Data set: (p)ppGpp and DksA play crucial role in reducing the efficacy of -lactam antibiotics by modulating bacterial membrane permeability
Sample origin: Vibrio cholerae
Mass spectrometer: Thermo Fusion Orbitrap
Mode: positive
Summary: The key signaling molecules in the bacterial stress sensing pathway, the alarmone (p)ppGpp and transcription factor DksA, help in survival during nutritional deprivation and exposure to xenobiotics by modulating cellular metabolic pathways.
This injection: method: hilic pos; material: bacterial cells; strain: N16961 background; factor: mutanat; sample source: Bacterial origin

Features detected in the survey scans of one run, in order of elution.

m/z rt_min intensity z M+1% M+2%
442.6549 10.75 5.7e3 - - -
558.5856 10.75 5.0e3 - - -
137.1074 10.75 4.4e3 - - -
380.7070 10.78 5.9e3 - - -
594.6589 10.78 4.8e3 - - -
86.0966 10.78 4.7e3 - - -
292.7979 10.80 9.7e3 - - -
358.7698 10.80 5.1e3 - - -
110.0601 10.80 4.8e3 - - -
658.5417 10.80 4.5e3 - - -
286.7845 10.89 8.9e3 - - -
276.2534 10.89 8.4e3 - - -
434.7466 10.89 5.7e3 - - -
469.2772 10.89 5.4e3 - - -
392.6518 10.92 5.7e3 - - -
360.9781 10.92 5.1e3 - - -
358.7121 10.92 4.7e3 - - -
155.1067 10.92 4.6e3 - - -
351.3299 10.95 5.3e3 - - -
556.7033 10.95 4.7e3 - - -
125.1074 10.98 6.0e3 - - -
492.7052 10.98 4.6e3 - - -
558.5854 11.01 5.1e3 - - -
371.1014 11.01 4.5e3 - - -
134.0635 11.04 6.7e3 - - -
452.6076 11.04 5.2e3 - - -
398.7305 11.04 4.4e3 - - -
195.1227 11.07 8.6e3 - - -
304.7480 11.07 6.7e3 - - -
494.7027 11.07 4.4e3 - - -
141.0053 11.07 4.4e3 - - -
408.7410 11.10 5.5e3 - - -
456.6314 11.10 4.4e3 - - -
248.7815 11.13 7.0e3 - - -
300.8117 11.13 5.8e3 - - -
316.8371 11.13 5.3e3 - - -
175.1329 11.16 1.1e4 - - -
457.2717 11.16 5.1e3 - - -
454.6052 11.16 4.5e3 - - -
293.1960 11.16 4.5e3 - - -
364.7330 11.19 8.7e3 - - -
70.0653 11.19 4.5e3 - - -
71.0857 11.22 1.5e4 - - -
428.0369 11.22 5.4e3 - - -
433.2416 11.22 5.2e3 - - -
315.2122 11.25 6.7e3 - - -
255.2431 11.25 6.3e3 - - -
294.2914 11.25 4.6e3 - - -
178.8735 11.31 3.3e4 - - -
288.7820 11.31 5.5e3 - - -
484.5559 11.31 4.5e3 - - -
276.2533 11.34 8.5e3 - - -
195.1226 11.34 7.0e3 - - -
90.0551 11.37 8.1e3 - - -
252.8627 11.37 4.9e3 - - -
263.2493 11.40 9.3e3 - - -
99.1170 11.40 9.3e3 - - -
520.6294 11.40 5.5e3 - - -
538.1625 11.43 6.5e3 - - -
155.1431 11.43 5.5e3 - - -
179.1278 11.46 4.6e3 - - -
530.6790 11.49 4.9e3 - - -
203.0855 11.52 1.1e4 - - -
468.6789 11.52 5.3e3 - - -
482.6555 11.52 4.8e3 - - -
268.8314 11.55 8.9e3 - - -
102.0551 11.55 5.9e3 - - -
610.6332 11.58 6.1e3 - - -
262.9780 11.61 4.9e3 - - -
392.2878 11.61 4.5e3 - - -
203.0811 11.67 8.5e3 - - -
104.0788 11.67 4.7e3 - - -
306.2639 11.70 6.2e3 - - -
176.0930 11.70 4.9e3 - - -
360.7170 11.73 5.5e3 - - -
122.0813 11.82 5.3e4 - - -
200.1839 11.82 5.0e3 - - -
384.6964 11.85 1.3e4 - - -
251.9811 11.88 4.8e3 - - -
306.7400 11.90 5.6e3 - - -
508.6792 11.90 5.4e3 - - -
484.0760 11.90 4.6e3 - - -
392.2878 11.90 4.4e3 - - -
257.2476 11.93 9.4e3 - - -
111.0805 11.93 4.7e3 - - -
320.3160 11.96 4.5e3 - - -
246.7897 11.99 4.8e3 - - -
534.7030 11.99 4.5e3 - - -
195.1228 12.02 9.2e3 - - -
584.6093 12.02 4.7e3 - - -
450.7205 12.05 5.6e3 - - -
266.8392 12.05 4.5e3 - - -
456.6315 12.05 4.5e3 - - -
87.0442 12.08 5.0e3 - - -
123.0918 12.11 6.0e3 - - -
538.1631 12.11 5.6e3 - - -
486.5532 12.11 5.5e3 - - -
188.1282 12.11 4.7e3 - - -
169.1223 12.11 4.4e3 - - -
270.8287 12.14 7.7e3 - - -
